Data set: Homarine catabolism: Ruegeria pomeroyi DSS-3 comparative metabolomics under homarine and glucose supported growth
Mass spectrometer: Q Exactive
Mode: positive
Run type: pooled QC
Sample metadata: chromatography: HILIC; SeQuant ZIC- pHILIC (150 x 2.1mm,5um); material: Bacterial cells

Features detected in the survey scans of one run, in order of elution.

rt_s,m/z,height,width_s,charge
241,244.118,1.9e4,27,-
241,87.064,1.9e4,47,-
241,228.123,1.9e4,81,-
241,72.045,1.7e4,36,-
241,257.150,1.7e4,48,-
241,245.150,1.6e4,10,-
241,114.055,1.6e4,58,-
242,127.050,2.1e4,48,-
245,150.113,8.2e4,9,-
245,398.374,1.5e4,26,-
246,74.061,1.0e5,88,-
246,423.183,1.8e4,77,-
246,107.086,1.5e4,49,-
247,228.232,1.3e5,64,1
247,132.078,5.1e4,9,-
247,180.121,1.3e5,9,-
247,161.129,9.4e4,8,-
247,163.095,5.3e4,8,-
247,132.045,3.9e4,7,-
247,150.088,3.7e4,7,-
247,136.106,2.6e4,7,-
247,163.117,2.6e4,9,-
247,131.156,2.1e4,6,-
247,258.279,2.1e4,31,-
247,182.125,1.5e4,6,-
248,120.081,6.9e4,16,-
248,182.134,3.8e4,10,-
248,438.379,1.9e4,33,-
248,250.178,1.7e4,111,-
248,259.148,1.6e4,19,-
248,286.238,1.5e4,27,-
250,141.077,2.7e4,12,-
250,131.082,2.7e4,6,-
251,230.248,8.5e4,48,-
252,191.164,1.7e4,93,-
253,315.301,4.9e4,87,-
253,234.068,3.3e4,31,-
253,151.123,1.9e4,87,-
253,335.158,1.6e4,54,-
254,231.251,1.8e4,33,-
254,154.134,1.6e4,38,-
256,150.078,4.7e4,23,-
258,137.082,5.2e4,4,-
258,164.093,2.4e4,7,-
258,163.098,2.0e4,12,-
258,160.133,1.9e4,30,-
258,139.098,1.9e4,5,-
258,169.108,1.7e4,17,-
259,124.087,7.5e4,8,-
259,164.107,1.5e4,26,-
260,87.064,1.5e4,72,-
261,148.993,2.1e4,25,-
263,162.111,2.0e4,13,-
265,275.175,2.3e4,117,-
265,226.211,1.5e4,11,-
265,174.113,1.5e4,20,-
265,141.066,1.6e4,28,-
265,240.171,1.5e4,35,-
266,107.967,7.3e4,28,-
266,123.941,1.9e4,23,-
267,319.055,3.5e4,27,-
267,170.154,1.6e4,16,-
267,192.945,1.6e4,22,-
268,382.150,2.3e4,23,-
269,256.263,4.4e4,100,-
269,157.097,1.6e4,26,-
270,302.305,1.5e4,21,-
271,181.102,1.1e5,37,-
271,151.092,1.5e4,17,-
272,343.154,1.7e4,32,-
272,288.253,1.5e4,18,-
272,482.405,1.5e4,13,-
273,405.200,2.1e4,18,-
274,134.090,3.7e4,27,-
275,127.073,6.0e4,160,-
275,115.087,5.6e4,17,-
275,117.103,2.3e4,20,-
275,148.095,2.1e4,98,-
275,304.285,1.8e4,136,-
276,377.146,2.9e4,30,-
276,385.158,1.5e4,29,-
277,175.123,1.0e5,393,-
277,70.066,5.6e4,87,-
277,195.138,1.6e4,29,-
278,257.150,1.6e4,23,-
279,162.076,5.8e4,31,-
279,105.069,1.5e4,58,-
279,125.096,1.5e4,34,-
280,192.052,2.1e4,31,-
280,347.306,1.8e4,24,-
280,124.103,1.8e4,48,-
280,105.070,1.5e4,15,-
280,330.264,1.5e4,35,-
280,196.133,1.5e4,10,-
281,112.062,4.7e4,21,-
281,424.363,1.7e4,112,-
281,202.217,1.8e4,35,-
281,227.201,1.8e4,16,-
281,133.084,1.6e4,29,-
281,242.248,1.5e4,21,-
282,405.135,6.7e4,43,-
282,135.097,6.0e4,40,-
282,165.074,3.8e4,42,-
282,420.332,2.7e4,114,-
282,181.123,1.6e4,23,-
282,344.299,1.6e4,53,-
282,131.118,1.5e4,14,-
283,218.212,1.8e4,67,-
283,147.984,1.8e4,21,-
283,182.191,1.5e4,21,-
284,151.123,1.7e4,27,-
284,182.109,1.7e4,37,-
284,302.148,1.6e4,12,-
284,278.203,1.6e4,79,-
285,88.076,1.5e5,29,-
285,212.078,5.8e4,17,-
285,170.129,1.5e4,89,-
286,167.084,8.5e4,46,-
286,311.233,2.3e4,56,-
286,346.081,2.1e4,29,-
286,274.092,2.0e4,31,-
286,538.164,1.8e4,97,-
286,159.077,1.5e4,11,-
287,121.089,1.5e4,51,-
288,380.337,2.0e4,35,-
288,101.035,1.6e4,55,-
289,273.089,1.4e5,32,-
289,475.297,2.7e4,46,-
289,157.170,1.9e4,8,-
290,151.092,1.6e4,17,-
291,337.329,1.8e4,10,-
291,227.164,1.6e4,17,-
291,399.891,1.6e4,11,-
292,152.071,6.3e4,29,-
293,170.060,3.7e4,19,-
293,145.142,3.0e4,21,-
293,365.317,2.3e4,27,-
293,186.185,2.3e4,41,-
293,244.191,2.0e4,19,-
293,202.217,1.9e4,29,-
293,220.170,1.8e4,74,-
293,280.165,1.8e4,43,-
293,115.123,1.6e4,41,-
294,154.098,1.6e5,7,-
294,149.082,1.2e5,8,-
294,163.098,1.2e5,7,-
294,126.066,1.2e5,4,-
294,111.092,1.2e5,4,-
294,125.071,9.7e4,4,-
294,150.103,9.1e4,7,-
294,109.076,8.4e4,4,-
294,152.082,8.0e4,6,-
294,220.119,7.7e4,4,-
294,126.103,7.6e4,5,-
294,87.092,7.2e4,4,-
294,139.098,6.9e4,7,-
294,148.087,6.7e4,4,-
294,168.113,6.7e4,6,-
294,108.056,6.7e4,5,-
294,169.108,5.6e4,8,-
294,170.093,5.5e4,6,-
294,176.092,5.2e4,4,-
294,257.113,4.7e4,18,-
294,153.077,4.6e4,6,-
294,139.087,4.6e4,5,-
294,195.088,4.5e4,5,-
294,156.077,4.4e4,5,-
294,128.082,4.3e4,6,-
294,134.071,4.3e4,7,-
294,96.056,4.1e4,6,-
294,134.118,3.6e4,25,-
294,204.124,3.5e4,6,-
294,135.067,2.8e4,12,-
294,129.102,2.5e4,12,-
294,233.113,2.4e4,9,-
294,180.096,2.3e4,22,-
294,262.144,2.3e4,19,-
294,141.066,2.2e4,24,-
294,153.102,2.1e4,6,-
294,114.055,2.0e4,64,-
294,182.102,2.0e4,42,-
294,113.108,2.0e4,60,-
294,67.030,1.9e4,102,-
294,157.097,1.8e4,55,-
294,462.147,1.6e4,89,-
294,80.949,1.6e4,11,-
294,251.127,1.6e4,7,-
295,269.101,1.3e5,28,-
295,65.027,2.2e4,96,-
295,72.045,1.6e4,17,-
296,183.102,2.1e4,60,-
296,245.088,1.9e4,15,-
296,304.285,1.5e4,16,-
296,288.253,1.5e4,27,-
296,186.113,1.5e4,15,-
297,270.109,1.1e5,31,-
297,69.045,3.2e4,94,-
298,128.131,4.7e4,23,-
298,479.192,3.6e4,32,-
298,128.071,3.2e4,97,-
298,133.064,3.0e4,13,-
298,119.036,2.5e4,25,-
298,170.154,1.8e4,13,-
299,123.117,1.8e4,92,-
299,218.937,1.7e4,5,-
300,247.165,2.1e4,65,-
300,227.200,1.5e4,8,-
300,137.065,1.3e5,27,-
300,105.045,6.3e4,200,-
300,189.139,2.3e4,49,-
300,371.363,1.7e4,35,-
301,153.091,1.9e4,72,-
301,245.096,1.7e4,43,-
301,158.118,1.5e4,11,-
302,120.102,2.6e4,13,-
302,302.147,1.6e4,9,-
303,137.059,4.3e4,25,-
303,332.186,2.2e4,114,-
303,340.348,1.7e4,73,-
303,121.089,1.5e4,15,-
304,334.310,2.0e4,109,-
304,257.150,1.6e4,11,-
305,332.162,1.5e4,20,-
306,133.064,2.5e4,9,-
306,380.337,1.8e4,34,-
306,304.248,1.7e4,7,-
306,148.061,1.6e4,32,-
307,89.072,7.9e4,4,-
307,137.082,5.4e4,4,-
307,117.066,4.6e4,5,-
307,136.087,4.6e4,4,-
307,141.077,3.3e4,10,-
307,139.098,3.3e4,6,-
308,186.222,2.9e4,61,-
308,132.056,1.8e4,23,-
308,95.019,1.6e4,31,-
309,191.164,1.8e4,40,-
309,217.107,1.7e4,9,-
309,214.144,1.5e4,28,-
310,227.201,1.6e4,27,-
311,141.047,4.5e4,24,-
311,167.154,1.5e4,8,-
312,84.058,2.5e4,59,-
313,250.178,1.6e4,27,-
313,115.123,1.6e4,9,-
314,320.170,1.6e4,11,-
314,302.305,1.5e4,8,-
315,120.066,1.8e4,32,-
315,383.218,1.8e4,103,-
316,244.064,2.3e4,34,-
316,162.009,2.1e4,66,-
316,131.163,1.8e4,16,-
317,128.131,1.3e5,11,-
317,154.086,2.1e4,39,-
317,194.154,1.6e4,34,-
317,174.185,1.6e4,12,-
318,237.196,2.0e4,90,-
319,131.049,1.6e4,28,-
320,128.131,1.5e5,4,-
320,398.374,1.8e4,14,-
320,185.128,1.8e4,22,-
321,106.066,1.6e4,13,-
322,103.055,1.0e5,32,-
322,207.113,1.8e4,35,-
322,217.107,1.8e4,13,-
322,188.128,1.7e4,43,-
324,127.125,5.3e4,24,-
324,423.183,1.7e4,33,-
324,304.285,1.5e4,16,-
325,209.154,1.6e4,79,-
326,114.067,5.8e4,33,-
327,138.103,1.6e4,16,-
328,330.060,1.7e4,52,-
328,365.316,1.6e4,17,-
329,110.060,4.6e4,35,-
329,352.047,1.5e4,10,-
330,139.098,5.0e4,13,-
331,304.248,1.5e4,19,-
332,193.159,1.9e4,15,-
332,330.264,1.8e4,43,-
332,272.258,1.7e4,18,-
333,336.326,4.2e4,218,-
333,139.123,3.5e4,229,-
333,111.081,2.0e4,59,-
333,478.865,1.8e4,20,-
333,233.915,1.5e4,28,-
333,173.130,5.3e4,27,-
333,112.112,2.4e4,57,-
333,295.210,1.9e4,21,-
333,105.068,1.8e4,53,-
333,115.123,1.7e4,18,-
333,95.050,1.6e4,12,-
334,97.084,1.3e5,7,-
334,139.098,3.8e4,19,-
334,151.087,2.3e4,8,-
334,129.135,2.0e4,22,-
334,144.102,1.8e4,64,-
335,288.253,2.2e4,12,-
335,61.049,1.8e4,121,-
335,197.154,1.8e4,10,-
335,154.044,1.8e4,88,-
335,80.949,1.6e4,31,-
336,60.065,1.6e5,5,-
336,400.244,3.0e4,26,-
336,137.082,2.1e4,7,-
336,360.180,1.5e4,23,-
337,165.147,2.6e4,9,-
337,371.327,2.3e4,20,-
337,141.509,2.0e4,5,-
337,140.107,1.9e4,25,-
337,195.088,1.9e4,35,-
337,304.284,1.7e4,7,-
337,155.107,1.6e4,37,-
337,147.984,1.5e4,36,-
338,105.045,6.0e4,16,-
338,90.056,4.5e4,114,-
338,175.140,4.5e4,29,-
338,243.207,3.7e4,22,-
338,133.064,2.7e4,38,-
338,367.332,2.3e4,10,-
338,196.133,1.7e4,7,-
338,212.165,1.6e4,25,-
338,117.102,1.5e4,6,-
339,148.097,5.0e4,17,-
339,159.076,1.5e4,20,-
340,198.128,3.7e4,18,-
340,680.480,3.2e4,32,-
340,167.107,2.0e4,15,-
340,135.117,1.7e4,9,-
340,242.158,1.6e4,53,-
341,84.045,2.5e4,7,-
341,188.958,1.9e4,34,-
342,139.059,6.9e4,6,-
342,384.358,5.2e4,16,-
342,101.060,2.9e4,9,-
342,371.363,2.4e4,18,-
342,482.405,1.6e4,13,-
343,220.133,8.2e4,266,-
343,80.050,8.1e4,122,-
343,76.076,3.7e4,15,-
343,250.178,2.0e4,7,-
344,250.988,7.1e4,67,-
344,171.138,3.0e4,82,-
344,196.108,2.8e4,7,-
345,537.166,3.2e4,9,-
346,141.510,3.2e4,9,-
346,211.169,3.0e4,9,-
346,316.285,2.8e4,11,-
346,172.097,2.6e4,26,-
346,445.165,2.6e4,22,-
346,306.181,2.6e4,62,-
347,226.180,5.5e4,19,-
347,391.960,4.6e4,10,-
347,469.938,3.0e4,25,-
348,140.143,9.9e4,33,-
348,147.080,4.1e4,29,-
348,224.164,2.5e4,23,-
348,179.163,5.0e4,10,-
348,139.050,4.0e4,12,-
349,145.985,4.3e4,8,-
350,228.069,6.8e4,61,-
350,313.176,5.7e4,17,-
350,298.115,5.3e4,12,-
350,170.060,4.9e4,15,-
350,148.112,3.7e4,31,-
350,89.060,2.1e4,15,-
351,241.155,1.1e5,313,-
351,226.875,5.1e4,28,-
351,128.954,3.8e4,9,-
352,145.097,5.5e4,6,-
353,492.324,1.1e5,233,-
353,141.510,8.2e4,7,-
353,400.887,5.3e4,41,-
353,98.985,5.2e4,9,-
353,212.144,5.1e4,213,-
353,151.131,5.1e4,26,-
353,262.124,3.7e4,18,-
354,79.042,4.3e4,10,-
354,152.057,4.0e4,16,-
354,133.076,3.2e4,5,-
355,141.162,9.3e4,15,-
355,124.087,6.9e4,44,-
355,82.053,5.8e4,35,-
355,140.985,5.8e4,18,-
356,316.188,1.0e5,40,-
356,105.045,6.5e4,12,-
356,226.159,5.6e4,41,-
357,244.264,4.6e4,9,-
357,256.166,4.2e4,194,-
357,137.107,4.1e4,17,-
359,141.105,1.1e5,28,-
359,89.072,3.4e4,12,-
360,137.116,7.0e4,101,-
360,78.035,6.8e4,21,-
360,474.894,3.6e4,40,-
361,163.056,1.7e5,8,-
361,119.061,1.5e5,22,-
361,105.074,1.4e5,147,-
361,201.137,9.7e4,20,-
361,123.811,4.3e4,13,-
